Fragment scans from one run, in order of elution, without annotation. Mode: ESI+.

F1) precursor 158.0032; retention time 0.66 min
major: 125.003, 106.992, 97.008
minor: 158.003, 112.076, 102.971, 98.097, 84.960, 78.997

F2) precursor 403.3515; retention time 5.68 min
major: 403.352, 87.033, 86.032, 85.029
minor: 344.278, 144.102

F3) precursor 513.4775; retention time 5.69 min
major: 342.272, 85.029
minor: 256.226, 240.240, 133.086, 89.060

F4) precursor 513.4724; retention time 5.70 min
major: 513.470, 342.272, 85.029
minor: 240.240, 133.086, 89.060

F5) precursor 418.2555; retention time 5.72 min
major: 401.217, 373.202, 283.263, 261.219, 201.112, 183.102, 147.065, 129.055, 111.044, 101.060

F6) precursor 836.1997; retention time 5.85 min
major: 418.994, 359.029, 355.070, 299.062, 285.010, 225.044, 223.064, 167.056, 149.045, 91.057

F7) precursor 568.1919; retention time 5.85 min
major: 371.103, 355.070, 299.062, 285.010, 237.080, 225.043, 223.064, 167.056, 91.058
minor: 344.977

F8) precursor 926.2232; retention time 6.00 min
major: 429.089, 371.101, 359.029, 355.071, 299.062, 285.010, 225.042, 223.064, 167.056, 91.057

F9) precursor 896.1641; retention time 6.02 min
major: 489.056, 418.996, 415.038, 359.029, 355.069, 344.978, 299.061, 167.056, 149.045, 91.057

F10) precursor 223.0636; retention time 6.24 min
major: 223.064
minor: 209.013, 184.153, 177.113, 149.023, 136.087, 122.070, 112.087, 111.091, 89.060

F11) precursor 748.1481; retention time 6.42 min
major: 491.055, 420.992, 418.995, 417.034, 301.060, 300.062, 299.061, 225.042, 223.064, 91.058

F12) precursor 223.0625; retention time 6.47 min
major: 223.064
minor: 209.010, 207.032, 177.114, 149.024, 138.103, 136.087, 91.890, 91.057, 83.060

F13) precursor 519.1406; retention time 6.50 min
major: 344.976, 299.062, 167.056, 149.045, 91.057
minor: 415.040, 283.032, 281.051, 239.095, 91.889

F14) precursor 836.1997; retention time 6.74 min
major: 429.089, 359.029, 355.070, 299.062, 285.010, 225.043, 223.064, 167.056, 149.045, 91.057

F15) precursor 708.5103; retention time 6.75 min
major: 663.454, 607.391, 551.329, 495.266, 439.204, 383.141
minor: 327.078

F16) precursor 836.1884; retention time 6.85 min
major: 429.089, 418.996, 359.029, 355.070, 299.062, 285.010, 225.043, 223.064, 167.056, 91.057

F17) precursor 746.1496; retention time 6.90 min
major: 489.056, 418.996, 415.037, 359.029, 355.070, 344.977, 299.062, 225.043, 223.064, 91.057

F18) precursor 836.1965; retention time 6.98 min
major: 429.089, 418.995, 359.029, 355.070, 299.062, 285.010, 225.043, 223.064, 167.056, 91.057

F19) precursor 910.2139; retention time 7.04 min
major: 429.089, 418.996, 415.037, 359.029, 355.070, 344.978, 299.062, 285.010, 167.056, 91.057

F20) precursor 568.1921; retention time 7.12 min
major: 371.102, 355.070, 299.062, 285.010, 237.080, 225.043, 223.064, 167.056, 91.057
minor: 359.028

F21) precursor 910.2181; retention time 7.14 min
major: 429.090, 418.996, 359.029, 355.070, 299.062, 285.010, 225.043, 167.056, 149.045, 91.057

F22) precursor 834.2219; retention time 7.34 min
major: 429.088, 371.103, 359.028, 355.070, 299.063, 285.010, 225.043, 223.064, 167.055, 91.057

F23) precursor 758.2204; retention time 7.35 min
major: 359.029, 355.070, 344.977, 299.062, 239.095, 225.043, 167.056, 149.045, 91.058
minor: 415.038

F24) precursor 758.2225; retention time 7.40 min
major: 359.029, 355.071, 344.978, 299.062, 239.095, 225.043, 167.056, 149.045, 91.058
minor: 415.036

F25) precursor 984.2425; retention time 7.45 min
major: 429.090, 359.029, 357.070, 355.071, 299.062, 285.010, 225.043, 223.064, 167.056, 91.057

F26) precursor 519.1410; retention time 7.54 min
major: 344.977, 299.062, 167.056, 149.045, 91.057
minor: 415.037, 359.029, 283.031, 281.051, 239.095

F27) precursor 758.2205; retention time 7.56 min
major: 415.038, 359.029, 344.977, 299.062, 239.095, 225.043, 167.056, 149.045, 91.057
minor: 355.070

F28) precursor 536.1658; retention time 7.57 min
major: 415.037, 344.977, 299.062, 167.056, 149.045
minor: 359.029, 283.031, 281.051, 239.095, 91.057

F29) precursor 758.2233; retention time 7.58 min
major: 415.038, 359.029, 355.071, 344.977, 299.062, 239.095, 225.043, 167.056, 149.045, 91.057

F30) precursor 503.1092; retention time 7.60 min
major: 415.038, 344.977, 299.062, 167.056, 149.045, 91.057
minor: 359.030, 283.031, 281.051, 239.095

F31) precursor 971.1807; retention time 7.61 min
major: 489.057, 419.995, 418.996, 415.038, 359.029, 344.977, 299.063, 167.056, 149.045, 91.057

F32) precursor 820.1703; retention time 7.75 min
major: 489.056, 418.995, 415.038, 355.070, 344.977, 299.062, 225.043, 223.064, 167.056, 91.057

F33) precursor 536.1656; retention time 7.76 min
major: 344.977, 299.062, 167.056, 149.045
minor: 415.037, 359.029, 283.031, 281.051, 239.095, 91.057

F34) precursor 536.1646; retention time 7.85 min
major: 344.977, 299.062, 167.056, 149.045
minor: 415.037, 359.029, 283.031, 281.051, 239.095, 91.057

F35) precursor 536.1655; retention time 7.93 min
major: 344.977, 299.062, 167.056, 149.045
minor: 415.037, 359.029, 281.051, 239.095, 225.044, 91.057

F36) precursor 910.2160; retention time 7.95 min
major: 429.089, 359.029, 355.070, 299.062, 285.010, 225.043, 223.064, 167.056, 91.057
minor: 281.050

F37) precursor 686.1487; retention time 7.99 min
major: 460.954, 415.038, 371.065, 355.070, 344.978, 299.062, 239.095, 223.064, 167.056, 91.057

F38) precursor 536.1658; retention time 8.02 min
major: 344.977, 299.062, 167.056, 149.045
minor: 415.037, 359.029, 283.031, 281.051, 239.095, 91.057

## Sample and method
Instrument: Q Exactive
Study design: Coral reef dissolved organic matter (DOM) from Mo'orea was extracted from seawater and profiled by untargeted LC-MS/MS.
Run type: blank
Method: Q Exactive LC-MS/MS, PPL extract
Project: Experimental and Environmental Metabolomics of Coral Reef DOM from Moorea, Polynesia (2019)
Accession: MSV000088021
